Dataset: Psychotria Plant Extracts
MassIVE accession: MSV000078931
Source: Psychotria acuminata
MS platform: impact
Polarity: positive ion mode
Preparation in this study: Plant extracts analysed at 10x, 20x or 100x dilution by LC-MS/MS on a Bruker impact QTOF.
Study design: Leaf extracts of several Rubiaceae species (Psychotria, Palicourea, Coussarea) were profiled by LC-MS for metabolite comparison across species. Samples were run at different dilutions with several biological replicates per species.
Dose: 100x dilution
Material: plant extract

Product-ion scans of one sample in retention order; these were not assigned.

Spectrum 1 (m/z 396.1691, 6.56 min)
101.113; 93 / 121.002; 89 / 124.042; 112 / 126.900; 119 / 129.077; 86 / 130.063; 86 / 143.072; 141 / 143.813; 89 / 144.081; 1000 / 145.083; 191 / 147.061; 91 / 149.025; 88 / 153.060; 108 / 155.062; 91 / 157.063; 86 / 168.080; 115 / 182.082; 86 / 193.085; 133 / 205.078; 139 / 212.007; 105 / 217.082; 103 / 218.099; 107 / 222.101; 89 / 226.070; 98 / 232.095; 138 / 234.076; 98 / 235.077; 193 / 245.104; 89 / 263.083; 193 / 270.118; 89 / 276.842; 98 / 289.067; 136 / 290.091; 91 / 301.095; 89 / 311.078; 91 / 366.151; 95

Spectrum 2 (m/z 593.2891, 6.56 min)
109.069; 78 / 110.060; 73 / 121.008; 50 / 138.056; 135 / 139.039; 82 / 146.054; 55 / 155.071; 75 / 164.070; 399 / 165.058; 52 / 170.099; 103 / 178.083; 109 / 179.070; 222 / 180.103; 107 / 194.115; 51 / 195.056; 52 / 208.098; 1000 / 209.100; 108 / 211.097; 206 / 211.138; 53 / 219.107; 77 / 221.130; 137 / 222.119; 109 / 224.101; 57 / 226.107; 225 / 229.103; 87 / 240.124; 447 / 241.125; 79 / 256.116; 61 / 258.135; 75 / 262.120; 64 / 305.135; 67 / 322.144; 147 / 336.158; 56 / 338.914; 52 / 340.157; 105 / 352.157; 80

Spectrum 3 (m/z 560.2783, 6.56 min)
101.065; 123 / 107.025; 90 / 139.045; 101 / 141.056; 141 / 145.045; 106 / 148.040; 108 / 152.071; 115 / 159.052; 97 / 166.089; 322 / 170.096; 154 / 178.041; 88 / 178.086; 1000 / 189.107; 115 / 192.107; 93 / 194.093; 108 / 195.101; 90 / 210.111; 115 / 211.087; 115 / 220.098; 121 / 221.131; 330 / 222.131; 174 / 252.098; 108 / 272.101; 95 / 293.150; 93 / 301.921; 95 / 332.119; 93 / 352.151; 97 / 353.160; 104 / 361.652; 93 / 369.173; 110 / 399.198; 93 / 421.250; 90 / 424.208; 106 / 434.207; 95 / 459.055; 95 / 459.784; 93

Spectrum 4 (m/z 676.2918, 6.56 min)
156.084; 147 / 164.072; 275 / 166.085; 167 / 178.087; 204 / 179.070; 128 / 190.091; 156 / 191.774; 106 / 192.105; 152 / 217.135; 190 / 226.151; 110 / 236.091; 176 / 238.114; 105 / 240.119; 128 / 248.089; 220 / 249.162; 168 / 250.163; 199 / 254.136; 122 / 264.121; 580 / 266.099; 131 / 272.150; 560 / 275.150; 167 / 280.083; 1000 / 281.099; 163 / 282.098; 151 / 282.137; 135 / 291.136; 129 / 293.145; 126 / 294.095; 984 / 295.103; 342 / 304.130; 124 / 305.135; 115 / 306.164; 115 / 308.140; 124 / 323.161; 156 / 337.142; 271 / 352.161; 113

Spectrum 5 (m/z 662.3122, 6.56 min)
109.071; 87 / 118.992; 85 / 141.870; 95 / 161.992; 83 / 164.069; 85 / 165.205; 88 / 166.050; 85 / 177.110; 85 / 178.857; 111 / 180.076; 97 / 180.108; 90 / 190.080; 140 / 190.929; 90 / 194.118; 87 / 196.100; 99 / 204.069; 140 / 208.096; 123 / 210.110; 85 / 222.078; 347 / 223.074; 87 / 224.132; 116 / 236.088; 542 / 237.093; 194 / 266.104; 1000 / 268.116; 390 / 271.966; 106 / 272.157; 88 / 279.139; 94 / 280.118; 126 / 282.125; 118 / 293.151; 194 / 294.120; 85 / 319.161; 90 / 382.196; 90 / 486.817; 107 / 574.292; 106

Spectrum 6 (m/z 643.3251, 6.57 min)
95.051; 85 / 105.072; 45 / 123.045; 107 / 123.081; 74 / 133.065; 40 / 135.042; 67 / 139.040; 46 / 141.056; 355 / 144.080; 86 / 147.040; 47 / 151.077; 168 / 155.072; 52 / 161.061; 64 / 165.055; 73 / 167.071; 85 / 169.085; 40 / 179.071; 535 / 180.076; 74 / 180.105; 42 / 182.090; 44 / 193.090; 54 / 197.083; 49 / 208.099; 73 / 211.098; 406 / 212.106; 52 / 222.115; 99 / 232.110; 49 / 240.123; 163 / 243.123; 1000 / 244.127; 129 / 254.137; 78 / 272.148; 289 / 273.152; 43 / 401.205; 69 / 611.291; 45 / 643.320; 130

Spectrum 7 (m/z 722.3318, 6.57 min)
152.069; 75 / 164.070; 60 / 166.090; 74 / 178.086; 328 / 179.089; 48 / 196.097; 87 / 221.130; 68 / 223.143; 213 / 224.144; 58 / 236.088; 47 / 275.138; 45 / 296.114; 81 / 307.165; 145 / 308.113; 1000 / 308.167; 49 / 309.114; 220 / 326.123; 306 / 327.124; 62 / 340.139; 55 / 351.155; 929 / 352.158; 248 / 353.162; 50

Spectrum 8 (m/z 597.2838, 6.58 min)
105.070; 70 / 109.028; 61 / 110.062; 48 / 137.061; 76 / 138.055; 163 / 141.059; 65 / 144.082; 56 / 147.044; 54 / 150.093; 56 / 152.104; 100 / 162.092; 67 / 167.073; 60 / 170.094; 68 / 179.070; 213 / 180.075; 94 / 180.102; 178 / 181.085; 87 / 190.081; 57 / 196.128; 54 / 208.097; 1000 / 209.103; 112 / 211.097; 173 / 212.096; 89 / 222.112; 137 / 226.107; 466 / 229.105; 49 / 240.123; 559 / 241.125; 114 / 242.131; 52 / 258.135; 418 / 259.139; 69 / 260.131; 48 / 308.127; 48 / 322.132; 54 / 340.157; 70 / 352.158; 56

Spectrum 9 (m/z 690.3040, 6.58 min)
132.047; 130 / 152.073; 66 / 154.099; 72 / 164.073; 477 / 165.077; 104 / 178.086; 258 / 194.121; 65 / 221.121; 70 / 222.119; 69 / 223.145; 106 / 236.089; 153 / 238.110; 88 / 260.112; 63 / 260.138; 67 / 264.123; 151 / 280.117; 86 / 292.131; 97 / 293.110; 96 / 294.096; 1000 / 295.096; 303 / 296.109; 96 / 307.162; 323 / 308.112; 688 / 309.117; 119 / 310.129; 63 / 321.187; 110 / 322.176; 82 / 336.158; 94 / 337.133; 94 / 351.154; 360 / 352.152; 72 / 353.161; 63 / 393.178; 153 / 394.179; 84 / 421.207; 66 / 646.327; 69

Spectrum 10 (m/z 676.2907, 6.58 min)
107.089; 85 / 114.095; 94 / 126.094; 88 / 139.843; 85 / 152.170; 89 / 163.040; 93 / 164.072; 334 / 167.072; 86 / 178.087; 342 / 179.089; 198 / 188.871; 93 / 197.080; 94 / 211.093; 156 / 222.107; 121 / 224.088; 176 / 236.090; 101 / 240.118; 144 / 243.728; 96 / 249.158; 214 / 250.106; 142 / 250.162; 96 / 252.119; 104 / 264.126; 160 / 272.149; 144 / 276.078; 121 / 280.081; 1000 / 281.087; 142 / 283.150; 88 / 293.114; 113 / 293.149; 232 / 294.095; 644 / 295.099; 217 / 337.141; 206 / 338.140; 172 / 353.156; 117 / 395.197; 88

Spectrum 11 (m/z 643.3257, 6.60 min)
109.061; 70 / 123.043; 88 / 123.081; 129 / 138.057; 88 / 139.040; 141 / 141.055; 284 / 144.082; 74 / 151.074; 118 / 154.085; 115 / 155.071; 108 / 165.055; 291 / 167.069; 108 / 169.086; 77 / 179.071; 855 / 180.074; 152 / 180.097; 162 / 181.086; 125 / 190.088; 125 / 193.086; 71 / 197.081; 143 / 208.096; 176 / 211.095; 361 / 212.100; 119 / 222.112; 350 / 226.145; 97 / 240.122; 183 / 243.123; 801 / 244.125; 150 / 254.138; 810 / 255.141; 104 / 272.149; 1000 / 273.153; 124 / 322.143; 70 / 340.153; 160 / 384.183; 83 / 643.318; 90

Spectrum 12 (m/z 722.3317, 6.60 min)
120.077; 45 / 131.036; 54 / 144.077; 65 / 152.070; 84 / 164.067; 75 / 165.080; 43 / 166.091; 106 / 178.087; 359 / 180.103; 58 / 196.097; 183 / 221.128; 126 / 223.144; 216 / 264.122; 77 / 275.142; 65 / 289.830; 45 / 294.094; 76 / 296.043; 45 / 296.113; 73 / 297.118; 52 / 307.165; 239 / 308.111; 1000 / 309.115; 322 / 309.183; 54 / 310.124; 73 / 311.124; 69 / 326.123; 327 / 327.119; 56 / 337.134; 75 / 340.140; 54 / 345.671; 48 / 351.155; 859 / 352.159; 172 / 353.168; 73 / 381.169; 49 / 451.161; 48 / 465.207; 43

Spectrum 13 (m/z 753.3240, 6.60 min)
140.046; 105 / 153.184; 116 / 164.075; 211 / 165.053; 165 / 176.071; 123 / 227.082; 180 / 232.125; 112 / 236.119; 112 / 239.105; 112 / 252.117; 134 / 289.052; 176 / 321.170; 112 / 322.098; 134 / 323.145; 174 / 326.112; 149 / 327.174; 112 / 329.111; 114 / 331.106; 185 / 339.093; 145 / 341.093; 110 / 359.095; 275 / 360.106; 193 / 361.116; 112 / 373.109; 138 / 377.117; 475 / 378.112; 229 / 391.122; 870 / 409.141; 1000 / 410.134; 536 / 436.404; 110 / 459.123; 108 / 466.195; 132 / 648.339; 108 / 688.788; 119 / 721.276; 110 / 753.315; 424

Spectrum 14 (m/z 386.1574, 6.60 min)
111.050; 142 / 117.075; 119 / 144.082; 1000 / 157.073; 116 / 170.080; 111 / 170.865; 132 / 171.094; 274 / 178.062; 137 / 179.059; 140 / 179.065; 114 / 180.066; 233 / 181.071; 359 / 188.869; 142 / 191.047; 140 / 205.058; 116 / 205.988; 116 / 206.088; 129 / 208.903; 114 / 215.052; 147 / 217.089; 111 / 232.061; 137 / 235.091; 186 / 239.091; 129 / 256.099; 116 / 259.108; 134 / 261.071; 114 / 263.083; 147 / 272.091; 155 / 272.702; 119 / 276.111; 145 / 291.065; 119 / 303.101; 140 / 306.099; 145 / 307.103; 124 / 315.122; 191 / 317.129; 199

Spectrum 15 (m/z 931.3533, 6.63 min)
109.025; 100 / 132.989; 107 / 154.092; 152 / 173.026; 116 / 177.052; 138 / 180.102; 104 / 180.945; 102 / 208.097; 1000 / 209.102; 102 / 211.098; 238 / 212.860; 102 / 222.115; 207 / 224.106; 107 / 225.006; 100 / 229.058; 104 / 240.127; 841 / 240.181; 171 / 241.123; 297 / 242.124; 116 / 298.882; 112 / 322.137; 104 / 351.184; 119 / 352.140; 100 / 441.161; 100 / 481.209; 102 / 484.795; 107 / 484.892; 124 / 514.185; 102 / 539.182; 102 / 592.208; 121 / 595.273; 112 / 619.240; 114 / 661.117; 102 / 692.228; 119 / 692.260; 211 / 881.311; 126

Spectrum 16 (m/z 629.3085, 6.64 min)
123.043; 152 / 133.062; 247 / 138.056; 392 / 139.040; 302 / 144.082; 150 / 147.044; 143 / 149.064; 161 / 153.047; 157 / 154.089; 268 / 155.066; 199 / 162.092; 138 / 165.055; 228 / 167.068; 152 / 170.095; 325 / 179.033; 143 / 179.070; 1000 / 180.102; 149 / 190.087; 458 / 194.118; 212 / 197.082; 176 / 204.100; 149 / 208.095; 262 / 211.094; 501 / 222.113; 784 / 229.106; 150 / 236.094; 430 / 240.126; 271 / 250.106; 252 / 254.140; 984 / 255.143; 430 / 307.146; 171 / 308.130; 149 / 309.138; 142 / 352.153; 171 / 358.162; 145 / 370.161; 181

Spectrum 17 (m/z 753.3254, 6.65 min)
123.119; 85 / 151.036; 117 / 151.195; 95 / 165.051; 111 / 165.077; 85 / 181.074; 175 / 205.075; 87 / 211.094; 111 / 215.189; 95 / 227.081; 121 / 238.119; 99 / 268.084; 100 / 280.103; 85 / 289.062; 228 / 289.095; 170 / 307.071; 138 / 321.087; 146 / 328.116; 126 / 329.134; 97 / 339.102; 194 / 359.096; 213 / 363.135; 184 / 375.865; 99 / 377.110; 461 / 377.290; 82 / 378.116; 148 / 379.125; 124 / 383.162; 114 / 386.199; 102 / 391.129; 936 / 392.127; 165 / 409.141; 1000 / 409.225; 87 / 410.143; 259 / 525.219; 82 / 571.201; 82

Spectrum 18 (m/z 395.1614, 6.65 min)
116.053; 105 / 128.066; 112 / 131.068; 89 / 132.058; 98 / 144.081; 1000 / 145.086; 103 / 160.048; 84 / 163.043; 92 / 169.083; 80 / 177.055; 112 / 180.072; 117 / 181.083; 113 / 186.073; 87 / 187.215; 82 / 204.004; 115 / 220.107; 89 / 230.065; 89 / 231.092; 80 / 233.080; 146 / 237.983; 89 / 246.871; 80 / 248.069; 78 / 248.299; 87 / 252.316; 78 / 254.095; 78 / 267.082; 89 / 280.094; 87 / 289.062; 101 / 296.108; 92 / 306.064; 78 / 315.078; 145 / 316.160; 80 / 329.108; 103 / 330.113; 78 / 371.103; 91 / 373.165; 84

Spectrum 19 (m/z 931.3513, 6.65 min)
115.062; 91 / 117.926; 87 / 138.063; 81 / 139.037; 108 / 140.069; 93 / 151.068; 81 / 158.097; 85 / 160.814; 95 / 177.057; 97 / 179.074; 263 / 180.099; 95 / 182.055; 97 / 206.088; 85 / 208.096; 484 / 209.103; 151 / 209.885; 101 / 211.095; 228 / 212.092; 81 / 220.905; 81 / 240.122; 1000 / 241.126; 263 / 273.995; 97 / 280.977; 87 / 321.059; 106 / 340.148; 104 / 349.165; 87 / 371.072; 99 / 380.141; 89 / 400.137; 85 / 445.187; 99 / 462.168; 97 / 505.919; 99 / 510.670; 89 / 541.175; 85 / 678.303; 89 / 871.128; 85

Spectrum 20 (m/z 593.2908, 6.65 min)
103.130; 83 / 110.096; 82 / 122.057; 83 / 123.086; 103 / 130.065; 115 / 133.061; 83 / 138.056; 457 / 139.043; 130 / 156.087; 88 / 164.069; 83 / 167.072; 127 / 178.088; 172 / 179.069; 183 / 180.101; 112 / 181.101; 103 / 193.078; 135 / 194.120; 157 / 208.097; 1000 / 211.099; 269 / 222.114; 284 / 224.090; 184 / 225.117; 90 / 226.105; 446 / 227.112; 90 / 240.125; 622 / 243.129; 83 / 254.108; 127 / 254.136; 168 / 257.120; 131 / 258.131; 175 / 307.155; 90 / 308.133; 96 / 322.140; 162 / 384.182; 173 / 405.161; 88 / 406.825; 87

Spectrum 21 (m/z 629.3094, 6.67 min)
121.067; 129 / 138.055; 332 / 139.036; 128 / 140.070; 221 / 144.081; 267 / 162.096; 158 / 165.054; 174 / 171.101; 138 / 179.071; 743 / 180.075; 159 / 180.102; 131 / 181.084; 438 / 190.086; 264 / 194.117; 171 / 197.080; 158 / 204.103; 233 / 208.095; 425 / 211.092; 306 / 222.112; 648 / 224.126; 164 / 225.130; 138 / 229.110; 231 / 236.089; 158 / 240.126; 249 / 241.131; 178 / 250.109; 246 / 254.138; 1000 / 255.144; 279 / 258.131; 244 / 307.140; 257 / 308.113; 144 / 326.138; 191 / 352.159; 233 / 356.149; 132 / 358.171; 134 / 569.221; 147

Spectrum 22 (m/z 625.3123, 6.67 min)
123.043; 151 / 128.966; 151 / 138.059; 264 / 139.040; 324 / 144.084; 277 / 154.089; 146 / 155.126; 165 / 162.091; 149 / 165.052; 141 / 170.095; 637 / 179.070; 598 / 181.087; 185 / 190.087; 196 / 193.086; 149 / 197.080; 608 / 208.098; 321 / 211.100; 177 / 214.081; 141 / 222.111; 520 / 226.109; 180 / 229.111; 188 / 234.115; 154 / 240.122; 290 / 254.140; 1000 / 260.086; 154 / 274.131; 159 / 336.159; 170 / 340.151; 198 / 352.150; 386 / 353.158; 154 / 370.173; 339 / 384.177; 303 / 398.214; 240 / 578.738; 157 / 593.274; 172 / 625.320; 172

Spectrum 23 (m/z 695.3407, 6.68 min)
164.068; 255 / 175.058; 150 / 176.187; 166 / 178.086; 188 / 188.063; 235 / 205.100; 158 / 221.130; 227 / 226.135; 133 / 236.088; 188 / 237.048; 155 / 252.206; 163 / 254.138; 222 / 261.162; 150 / 262.125; 130 / 264.121; 1000 / 265.127; 197 / 266.099; 496 / 267.112; 319 / 267.140; 141 / 278.136; 205 / 279.164; 144 / 280.119; 211 / 281.125; 141 / 283.086; 141 / 284.109; 133 / 292.125; 144 / 293.116; 150 / 293.155; 305 / 295.143; 133 / 309.150; 163 / 316.769; 158 / 324.155; 194 / 325.037; 147 / 337.131; 235 / 337.194; 130 / 348.158; 150

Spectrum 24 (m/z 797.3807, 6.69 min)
118.066; 134 / 142.079; 75 / 144.079; 237 / 145.087; 115 / 146.061; 258 / 166.048; 71 / 166.084; 89 / 176.116; 96 / 182.082; 463 / 188.072; 1000 / 189.072; 118 / 204.064; 78 / 208.093; 73 / 211.094; 125 / 240.082; 71 / 240.110; 166 / 317.166; 75 / 334.135; 87 / 341.175; 70 / 348.232; 80 / 351.143; 75 / 353.158; 108 / 367.187; 91 / 369.147; 500 / 370.145; 120 / 372.147; 73 / 383.185; 85 / 397.151; 98 / 401.220; 75 / 421.237; 71 / 472.910; 78 / 583.281; 77 / 627.828; 91 / 695.837; 92 / 713.169; 75 / 797.376; 171

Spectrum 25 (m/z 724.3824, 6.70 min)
103.058; 60 / 126.161; 52 / 160.204; 48 / 164.068; 111 / 166.086; 64 / 167.091; 51 / 170.097; 49 / 175.127; 46 / 194.093; 49 / 196.098; 292 / 208.103; 45 / 234.073; 49 / 234.920; 46 / 241.138; 54 / 247.866; 49 / 249.115; 46 / 252.152; 47 / 260.131; 45 / 282.107; 61 / 296.083; 47 / 296.149; 1000 / 297.152; 335 / 298.151; 63 / 307.141; 61 / 308.114; 126 / 312.092; 53 / 312.955; 49 / 326.139; 48 / 328.128; 48 / 337.142; 104 / 350.183; 49 / 351.154; 86 / 384.183; 64 / 394.207; 48 / 488.923; 52 / 722.324; 66

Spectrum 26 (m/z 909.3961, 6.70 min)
116.158; 56 / 143.828; 78 / 144.079; 162 / 145.076; 65 / 146.060; 202 / 147.064; 59 / 164.071; 141 / 166.086; 57 / 180.105; 59 / 188.070; 1000 / 189.075; 110 / 191.085; 52 / 240.139; 64 / 250.042; 56 / 276.108; 56 / 280.071; 55 / 293.129; 63 / 308.164; 70 / 325.155; 55 / 342.179; 56 / 350.148; 57 / 350.897; 51 / 351.133; 594 / 352.135; 283 / 353.144; 92 / 354.182; 64 / 362.171; 55 / 364.230; 60 / 398.220; 74 / 486.668; 61 / 542.671; 65 / 555.257; 56 / 557.272; 55 / 633.360; 52 / 850.353; 61 / 865.396; 88

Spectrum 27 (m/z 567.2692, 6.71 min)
105.070; 53 / 125.048; 51 / 131.052; 52 / 138.053; 131 / 138.857; 66 / 139.037; 51 / 140.117; 54 / 140.149; 55 / 144.084; 111 / 155.094; 61 / 158.095; 51 / 162.089; 62 / 164.104; 55 / 165.055; 59 / 166.844; 53 / 179.068; 93 / 180.094; 51 / 181.109; 82 / 196.099; 80 / 197.105; 53 / 202.195; 52 / 208.097; 1000 / 209.102; 187 / 210.117; 54 / 211.097; 110 / 226.109; 57 / 228.122; 81 / 239.109; 58 / 240.125; 355 / 241.118; 61 / 246.102; 51 / 296.124; 83 / 326.139; 63 / 340.142; 77 / 360.151; 66 / 395.488; 52

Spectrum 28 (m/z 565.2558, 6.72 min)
96.053; 52 / 103.896; 63 / 119.089; 54 / 133.074; 55 / 144.083; 78 / 146.061; 83 / 147.131; 50 / 148.047; 57 / 150.088; 54 / 156.082; 51 / 157.095; 54 / 162.089; 57 / 165.069; 53 / 171.107; 59 / 179.070; 101 / 180.099; 130 / 181.085; 92 / 182.084; 52 / 189.096; 52 / 190.926; 55 / 196.098; 103 / 208.097; 1000 / 209.098; 203 / 210.111; 117 / 211.095; 232 / 212.099; 70 / 231.074; 51 / 240.123; 450 / 241.121; 73 / 296.133; 83 / 304.135; 52 / 308.167; 65 / 313.342; 53 / 328.160; 85 / 340.155; 85 / 357.097; 51

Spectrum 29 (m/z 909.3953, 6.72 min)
128.043; 83 / 146.058; 305 / 160.073; 95 / 164.072; 157 / 176.026; 121 / 188.071; 1000 / 189.074; 311 / 211.101; 89 / 222.082; 106 / 229.160; 87 / 240.127; 87 / 247.061; 76 / 260.102; 82 / 289.051; 78 / 307.145; 150 / 309.146; 78 / 351.075; 93 / 351.133; 632 / 381.179; 78 / 419.120; 80 / 430.214; 91 / 431.131; 76 / 460.275; 83 / 463.153; 87 / 494.275; 83 / 534.417; 116 / 544.262; 76 / 575.845; 80 / 598.292; 82 / 630.128; 123 / 641.591; 83 / 709.251; 85 / 722.329; 83 / 738.157; 91 / 865.385; 121 / 866.403; 83

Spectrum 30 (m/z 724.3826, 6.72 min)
107.045; 51 / 110.947; 60 / 111.918; 50 / 119.048; 51 / 144.042; 53 / 164.069; 156 / 166.090; 123 / 170.106; 76 / 178.082; 66 / 178.107; 51 / 196.099; 146 / 208.101; 91 / 219.930; 66 / 240.125; 57 / 254.144; 57 / 262.186; 58 / 264.107; 51 / 281.131; 56 / 294.105; 94 / 295.978; 52 / 296.149; 1000 / 296.221; 57 / 297.154; 139 / 298.151; 91 / 307.154; 57 / 308.112; 202 / 308.169; 56 / 328.130; 54 / 342.126; 67 / 351.156; 162 / 353.163; 94 / 383.161; 56 / 427.156; 57 / 602.520; 58 / 691.292; 52 / 724.381; 96

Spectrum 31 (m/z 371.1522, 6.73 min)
103.051; 202 / 115.056; 163 / 118.066; 383 / 130.064; 418 / 142.065; 175 / 143.075; 171 / 144.081; 589 / 145.083; 179 / 146.061; 1000 / 160.070; 114 / 165.133; 120 / 170.058; 169 / 181.078; 228 / 182.084; 171 / 183.086; 189 / 187.080; 173 / 188.071; 362 / 231.092; 159 / 232.102; 250 / 234.106; 120 / 256.099; 238 / 257.108; 269 / 269.109; 214 / 283.123; 475 / 285.101; 216 / 285.892; 124 / 292.111; 173 / 297.139; 206 / 298.142; 448 / 299.152; 328 / 311.151; 114 / 323.136; 116 / 327.114; 151 / 329.132; 155 / 331.120; 116 / 352.128; 120

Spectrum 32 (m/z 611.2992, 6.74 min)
138.055; 100 / 139.036; 86 / 140.070; 69 / 141.058; 59 / 144.080; 87 / 147.046; 148 / 149.060; 158 / 155.068; 60 / 162.091; 62 / 165.054; 82 / 167.071; 57 / 177.056; 72 / 179.070; 814 / 180.072; 87 / 180.102; 96 / 181.085; 237 / 182.086; 60 / 190.085; 134 / 193.084; 73 / 194.116; 96 / 197.080; 93 / 208.097; 324 / 209.099; 103 / 211.096; 549 / 212.099; 79 / 222.113; 627 / 223.116; 113 / 224.128; 99 / 240.122; 631 / 241.125; 141 / 254.139; 1000 / 255.141; 165 / 272.148; 311 / 322.147; 101 / 340.155; 72 / 352.149; 78

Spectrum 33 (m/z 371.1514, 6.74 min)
118.067; 1000 / 130.067; 516 / 143.072; 292 / 144.082; 796 / 145.083; 147 / 146.060; 953 / 147.064; 176 / 152.013; 132 / 153.055; 165 / 154.070; 164 / 170.061; 164 / 171.088; 119 / 181.077; 132 / 182.084; 141 / 183.088; 122 / 188.069; 424 / 193.093; 133 / 208.085; 119 / 231.088; 129 / 234.087; 159 / 245.098; 132 / 256.097; 136 / 257.108; 323 / 258.112; 211 / 266.100; 138 / 271.127; 181 / 272.120; 129 / 273.104; 127 / 283.119; 481 / 285.101; 262 / 295.119; 211 / 297.136; 184 / 298.141; 358 / 299.157; 202 / 311.153; 172 / 313.107; 136

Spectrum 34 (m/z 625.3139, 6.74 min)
95.049; 221 / 138.057; 249 / 139.040; 299 / 140.039; 216 / 154.086; 153 / 155.071; 174 / 165.055; 268 / 167.071; 160 / 168.077; 186 / 170.097; 459 / 179.070; 541 / 181.083; 376 / 190.083; 193 / 197.079; 183 / 198.085; 151 / 208.097; 320 / 222.114; 922 / 240.126; 257 / 254.137; 1000 / 256.108; 183 / 272.149; 221 / 274.127; 146 / 279.252; 153 / 282.113; 214 / 302.114; 294 / 313.804; 144 / 320.126; 151 / 334.154; 179 / 352.153; 480 / 353.173; 172 / 366.161; 289 / 384.178; 614 / 385.192; 268 / 398.194; 191 / 593.285; 219 / 625.316; 355

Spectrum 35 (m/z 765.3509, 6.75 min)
97.079; 68 / 118.047; 68 / 119.076; 67 / 134.171; 93 / 142.072; 75 / 144.080; 140 / 146.063; 121 / 164.069; 151 / 165.082; 76 / 170.064; 68 / 185.883; 73 / 188.070; 1000 / 189.075; 92 / 193.085; 70 / 201.121; 73 / 211.098; 65 / 216.947; 68 / 222.105; 109 / 236.090; 76 / 240.124; 115 / 258.109; 64 / 279.115; 81 / 280.107; 78 / 282.143; 72 / 286.165; 64 / 288.926; 100 / 309.150; 89 / 324.241; 65 / 335.139; 64 / 335.176; 67 / 341.147; 70 / 351.131; 390 / 392.159; 68 / 409.189; 67 / 474.204; 67 / 542.801; 81

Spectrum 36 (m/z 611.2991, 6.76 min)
122.099; 63 / 123.083; 58 / 133.066; 61 / 138.053; 140 / 139.041; 135 / 141.053; 95 / 147.045; 156 / 149.059; 96 / 151.076; 100 / 154.087; 80 / 162.088; 80 / 163.073; 60 / 165.056; 197 / 167.070; 68 / 179.071; 1000 / 180.076; 138 / 180.101; 70 / 181.084; 240 / 190.087; 113 / 193.085; 84 / 194.117; 63 / 197.082; 80 / 208.097; 576 / 209.099; 58 / 211.097; 568 / 212.101; 73 / 222.112; 559 / 223.117; 103 / 224.127; 83 / 240.123; 414 / 254.139; 768 / 255.139; 171 / 272.150; 164 / 273.154; 69 / 354.163; 63 / 611.292; 59

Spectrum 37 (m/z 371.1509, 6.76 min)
118.067; 485 / 130.066; 224 / 131.075; 148 / 142.065; 253 / 143.076; 253 / 144.083; 504 / 146.061; 1000 / 147.066; 148 / 148.075; 169 / 169.084; 127 / 181.074; 188 / 182.082; 266 / 188.072; 460 / 197.964; 154 / 206.088; 213 / 208.070; 135 / 212.767; 129 / 217.088; 124 / 219.088; 297 / 233.110; 219 / 247.086; 165 / 255.090; 120 / 256.097; 224 / 257.100; 222 / 261.101; 167 / 271.115; 162 / 283.123; 230 / 285.103; 314 / 297.141; 344 / 298.144; 257 / 299.149; 477 / 300.150; 129 / 315.106; 129 / 340.115; 143 / 340.140; 188 / 355.133; 137

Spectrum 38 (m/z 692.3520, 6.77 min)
144.079; 106 / 153.078; 114 / 157.800; 125 / 164.072; 416 / 165.071; 108 / 166.082; 112 / 180.105; 98 / 185.106; 167 / 190.110; 116 / 218.768; 112 / 240.120; 106 / 245.054; 112 / 250.193; 108 / 252.120; 98 / 264.125; 1000 / 265.120; 233 / 266.104; 385 / 267.710; 102 / 277.191; 127 / 278.138; 609 / 279.143; 151 / 280.151; 94 / 292.157; 106 / 293.114; 112 / 294.097; 187 / 294.136; 157 / 296.116; 307 / 310.113; 96 / 315.096; 100 / 319.186; 106 / 321.132; 106 / 351.164; 102 / 363.209; 165 / 364.203; 94 / 563.145; 96 / 597.207; 100

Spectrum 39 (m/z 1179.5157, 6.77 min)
136.070; 99 / 221.106; 104 / 226.942; 118 / 230.074; 192 / 231.089; 104 / 259.130; 104 / 261.993; 107 / 262.093; 110 / 380.863; 99 / 381.185; 110 / 382.188; 121 / 398.200; 102 / 417.191; 110 / 418.155; 107 / 429.145; 132 / 444.968; 96 / 478.226; 113 / 499.235; 115 / 500.338; 102 / 522.527; 96 / 551.091; 190 / 569.225; 261 / 570.211; 118 / 583.236; 129 / 601.031; 102 / 601.186; 102 / 601.254; 1000 / 602.256; 387 / 606.738; 102 / 665.206; 107 / 746.138; 148 / 858.672; 151 / 865.199; 104 / 909.139; 102 / 1015.027; 135 / 1080.584; 135

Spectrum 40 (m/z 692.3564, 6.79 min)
134.870; 70 / 140.041; 70 / 164.069; 222 / 165.056; 66 / 165.078; 66 / 169.089; 62 / 182.078; 65 / 190.082; 62 / 221.230; 65 / 223.145; 120 / 226.109; 65 / 226.943; 65 / 232.097; 63 / 236.093; 101 / 236.138; 65 / 264.121; 1000 / 265.126; 158 / 266.106; 288 / 272.084; 69 / 276.114; 63 / 278.136; 519 / 280.150; 115 / 281.165; 66 / 285.765; 69 / 295.139; 63 / 296.151; 135 / 307.166; 98 / 307.211; 62 / 308.107; 147 / 310.164; 85 / 321.186; 90 / 323.152; 76 / 329.852; 70 / 335.195; 77 / 351.171; 92 / 463.675; 67
